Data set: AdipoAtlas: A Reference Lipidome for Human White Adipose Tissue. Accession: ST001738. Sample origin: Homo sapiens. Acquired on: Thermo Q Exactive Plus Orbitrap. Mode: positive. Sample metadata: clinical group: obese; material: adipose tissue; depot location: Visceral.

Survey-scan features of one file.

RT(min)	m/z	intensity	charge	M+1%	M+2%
6.07	299.183	4.4e5	-	-	-
6.07	328.926	3.4e5	-	-	-
6.07	638.998	2.9e5	-	-	-
6.07	492.933	2.8e5	-	-	-
6.08	900.967	1.8e6	-	-	-
6.08	448.978	1.4e6	-	-	-
6.08	727.956	1.2e6	-	-	-
6.08	982.971	1.2e6	-	-	-
6.08	809.959	1.0e6	-	-	-
6.08	838.571	6.4e5	-	-	-
6.08	509.994	4.7e5	-	-	-
6.08	841.590	4.0e5	-	-	-
6.09	544.483	1.8e6	-	-	-
6.09	818.964	1.7e6	-	-	-
6.09	366.975	1.5e6	-	-	-
6.09	759.980	1.4e6	-	-	-
6.09	490.963	1.3e6	-	-	-
6.09	408.960	7.5e5	-	-	-
6.09	301.141	5.4e5	-	-	-
6.10	269.010	2.5e6	-	-	-
6.10	749.490	2.4e6	-	-	-
6.10	596.476	1.7e6	-	-	-
6.10	258.053	1.5e6	-	-	-
6.10	268.854	1.3e6	-	-	-
6.10	1077.503	1.2e6	-	-	-
6.10	514.984	1.1e6	-	-	-
6.10	768.958	1.1e6	-	-	-
6.10	842.486	7.8e5	-	-	-
6.10	840.010	6.8e5	-	-	-
6.10	612.984	4.3e5	-	-	-
6.11	400.077	1.9e6	-	-	-
6.11	790.492	1.8e6	-	-	-
6.11	708.489	1.8e6	2	75	-
6.11	597.034	1.3e6	-	-	-
6.11	432.984	1.2e6	-	-	-
6.11	913.497	1.1e6	-	-	-
6.11	220.167	9.8e5	-	-	-
6.11	919.005	8.9e5	-	-	-
6.11	1159.005	8.7e5	-	-	-
6.11	351.020	8.4e5	-	-	-
6.12	664.997	2.1e6	-	-	-
6.12	967.026	2.1e6	-	-	-
6.12	831.493	1.6e6	-	-	-
6.12	713.006	1.1e6	-	-	-
6.12	1118.504	9.3e5	-	-	-
6.12	993.009	9.2e5	-	-	-
6.12	1143.697	9.1e5	3	135	-
6.12	679.043	8.8e5	-	-	-
6.12	846.027	8.0e5	-	-	-
6.12	446.955	4.6e5	-	-	-
6.12	1036.000	1.7e6	-	-	-
6.12	829.003	1.7e6	-	-	-
6.12	1077.001	1.5e6	-	-	-
6.12	795.010	1.4e6	-	-	-
6.12	995.499	1.4e6	-	-	-
6.12	682.021	1.2e6	-	-	-
6.12	754.999	1.2e6	-	-	-
6.12	1116.362	1.1e6	-	-	-
6.12	803.522	9.9e5	-	-	-
6.12	654.958	9.1e5	-	-	-
6.12	493.013	7.0e5	-	-	-
6.12	1159.506	5.6e5	-	-	-
6.12	169.751	5.1e5	-	-	-
6.12	795.511	5.0e5	-	-	-
6.12	190.252	4.0e5	-	-	-
6.13	1171.533	2.4e6	-	-	-
6.13	953.996	2.4e6	2	62	-
6.13	590.993	2.2e6	-	-	-
6.13	237.075	2.1e6	-	-	-
6.13	747.000	2.1e6	-	-	-
6.13	597.512	1.6e6	-	-	-
6.13	911.006	1.3e6	-	-	-
6.13	1089.363	1.3e6	-	-	-
6.13	1034.359	1.2e6	-	-	-
6.13	1089.697	1.2e6	-	-	-
6.13	283.014	1.0e6	-	-	-
6.13	719.479	1.0e6	-	-	-
6.13	238.067	9.9e5	-	-	-
6.13	754.008	9.9e5	-	-	-
6.13	447.020	9.0e5	-	-	-
6.13	877.012	6.5e5	-	-	-
6.13	572.955	6.3e5	-	-	-
6.14	912.995	2.3e6	1	35	-
6.14	340.056	1.9e6	-	-	-
6.14	672.996	1.8e6	-	-	-
6.14	882.984	9.9e5	-	-	-
6.14	319.078	7.0e5	-	-	-
6.14	1171.699	6.9e5	-	-	-
6.14	635.003	5.8e5	-	-	-
6.14	666.000	5.3e5	-	-	-
6.15	626.486	2.2e6	-	-	-
6.15	872.495	1.7e6	-	-	-
6.15	1061.694	1.6e6	-	-	-
6.15	1036.501	1.3e6	-	-	-
6.15	269.031	1.3e6	-	-	-
6.15	1116.697	1.1e6	3	121	-
6.15	837.002	1.1e6	-	-	-
6.15	790.992	1.0e6	-	-	-
6.15	1034.694	9.7e5	-	-	-
6.15	1118.003	9.4e5	-	-	-
